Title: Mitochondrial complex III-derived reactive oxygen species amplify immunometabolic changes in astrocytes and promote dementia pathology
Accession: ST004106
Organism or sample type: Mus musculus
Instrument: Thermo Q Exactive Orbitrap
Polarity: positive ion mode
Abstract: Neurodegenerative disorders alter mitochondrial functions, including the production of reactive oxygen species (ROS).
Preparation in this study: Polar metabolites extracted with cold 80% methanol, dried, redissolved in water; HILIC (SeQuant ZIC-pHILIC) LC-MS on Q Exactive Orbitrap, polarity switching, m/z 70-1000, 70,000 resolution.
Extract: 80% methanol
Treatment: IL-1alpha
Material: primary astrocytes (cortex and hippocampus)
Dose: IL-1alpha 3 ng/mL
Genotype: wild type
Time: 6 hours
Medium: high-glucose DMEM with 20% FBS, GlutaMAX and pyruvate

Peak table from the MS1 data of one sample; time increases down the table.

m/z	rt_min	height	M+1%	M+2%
216.124	0.95	1.3e5	-	-
189.113	0.95	1.3e5	-	-
184.108	0.95	1.3e5	-	-
247.130	0.95	1.2e5	-	-
197.103	0.95	1.2e5	-	-
164.082	0.95	1.2e5	-	-
153.077	0.95	1.2e5	-	-
188.093	0.95	1.2e5	-	-
155.081	0.95	1.1e5	-	-
259.130	0.95	1.1e5	-	-
204.124	0.95	1.1e5	-	-
234.134	0.95	1.1e5	-	-
183.124	0.95	1.1e5	-	-
203.103	0.95	1.1e5	-	-
161.082	0.95	1.1e5	-	-
195.087	0.95	1.1e5	-	-
233.114	0.95	1.1e5	-	-
231.135	0.95	1.1e5	-	-
223.118	0.95	1.1e5	-	-
218.103	0.95	1.1e5	-	-
222.134	0.95	9.9e4	-	-
235.130	0.95	9.8e4	-	-
174.077	0.95	9.6e4	-	-
142.061	0.95	9.5e4	-	-
229.119	0.95	9.5e4	-	-
180.088	0.95	9.4e4	-	-
236.114	0.95	9.4e4	-	-
245.114	0.95	8.7e4	-	-
196.108	0.95	8.5e4	-	-
196.119	0.95	8.5e4	-	-
211.119	0.95	8.5e4	-	-
243.135	0.95	8.4e4	-	-
215.103	0.95	8.3e4	-	-
221.103	0.95	8.0e4	-	-
135.066	0.95	7.9e4	-	-
256.130	0.95	7.7e4	-	-
187.097	0.95	7.7e4	-	-
205.119	0.95	7.6e4	-	-
214.108	0.95	7.6e4	-	-
250.129	0.95	7.5e4	-	-
